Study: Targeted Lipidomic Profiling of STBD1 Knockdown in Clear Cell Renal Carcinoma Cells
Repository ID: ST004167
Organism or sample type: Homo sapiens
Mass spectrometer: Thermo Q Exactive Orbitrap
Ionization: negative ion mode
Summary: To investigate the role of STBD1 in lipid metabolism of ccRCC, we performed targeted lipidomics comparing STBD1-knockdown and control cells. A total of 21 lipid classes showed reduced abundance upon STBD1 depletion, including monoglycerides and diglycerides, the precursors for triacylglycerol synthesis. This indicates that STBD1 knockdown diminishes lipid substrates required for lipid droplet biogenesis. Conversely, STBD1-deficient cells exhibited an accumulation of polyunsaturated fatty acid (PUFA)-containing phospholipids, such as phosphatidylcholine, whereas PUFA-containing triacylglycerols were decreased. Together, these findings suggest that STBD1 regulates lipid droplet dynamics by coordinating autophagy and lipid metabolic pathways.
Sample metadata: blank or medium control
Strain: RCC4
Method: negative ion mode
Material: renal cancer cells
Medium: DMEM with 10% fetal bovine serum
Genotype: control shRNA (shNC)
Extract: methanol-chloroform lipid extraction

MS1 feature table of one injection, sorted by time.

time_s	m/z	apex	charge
471	975.438	7.2e4	1
471	261.134	4.7e4	-
471	225.897	4.5e4	-
471	823.548	3.0e4	-
471	217.865	2.9e4	-
471	491.359	2.6e4	-
473	729.561	1.1e5	-
473	219.845	1.0e5	-
473	231.931	9.8e4	-
473	938.491	9.7e4	-
473	839.464	9.3e4	-
473	1006.479	9.1e4	1
473	1410.262	9.1e4	-
473	860.502	8.7e4	-
473	1002.467	8.3e4	-
473	236.105	7.7e4	-
473	1148.470	7.1e4	-
473	1074.466	7.0e4	-
473	1070.453	6.1e4	-
473	909.509	6.0e4	-
473	844.519	5.9e4	-
473	838.519	5.5e4	-
473	473.306	5.5e4	-
473	474.287	5.3e4	-
473	1043.425	5.0e4	-
473	257.176	4.8e4	-
473	951.473	4.8e4	-
473	203.060	4.4e4	-
473	213.113	3.6e4	-
473	227.092	3.3e4	-
473	214.783	3.1e4	-
473	279.856	3.1e4	-
473	326.221	2.6e4	-
474	807.528	1.1e5	-
474	907.452	9.3e4	-
474	221.842	7.3e4	-
474	875.515	6.4e4	-
474	936.480	5.8e4	-
474	860.539	5.3e4	-
474	824.509	5.0e4	-
474	922.513	4.7e4	-
474	299.259	4.4e4	-
474	243.196	4.3e4	-
474	1138.443	3.7e4	-
474	241.144	3.5e4	-
474	241.181	3.1e4	-
474	229.920	2.9e4	-
476	752.540	7.4e4	-
476	1004.466	3.3e4	-
481	830.496	9.8e4	1
481	788.546	6.6e4	-
483	680.487	3.4e4	-
484	971.510	1.1e5	1
484	941.499	8.7e4	-
484	918.548	8.6e4	-
484	1039.495	7.1e4	1
484	367.264	6.0e4	-
484	312.205	5.1e4	-
484	961.480	4.6e4	-
484	986.535	3.8e4	-
484	1217.457	3.6e4	-
484	894.549	3.5e4	-
484	368.890	2.8e4	-
484	239.129	2.1e4	-
486	892.489	8.7e4	1
486	229.144	5.3e4	-
486	1009.486	5.3e4	-
486	895.496	5.0e4	-
486	283.192	4.2e4	-
486	402.885	2.6e4	-
486	328.904	2.3e4	-
488	799.548	1.1e5	-
488	239.903	9.2e4	-
488	1087.503	9.0e4	1
488	937.581	8.6e4	-
488	421.227	8.2e4	-
488	361.163	7.8e4	-
488	383.353	7.1e4	-
488	396.891	6.7e4	-
488	873.551	6.3e4	-
488	1065.508	6.1e4	-
488	229.874	5.6e4	-
488	960.476	4.0e4	-
488	225.897	2.9e4	-
488	254.926	2.4e4	-
489	856.512	1.1e5	1
489	242.176	1.1e5	-
489	208.065	6.1e4	-
489	944.563	5.7e4	-
491	221.154	1.0e5	-
491	239.949	5.8e4	-
491	491.359	5.1e4	-
491	220.146	4.9e4	-
491	233.103	2.9e4	-
492	997.523	1.1e5	1
492	271.228	9.1e4	-
492	1157.499	9.0e4	-
492	943.507	7.8e4	-
492	1122.575	6.6e4	-
492	285.207	5.7e4	-
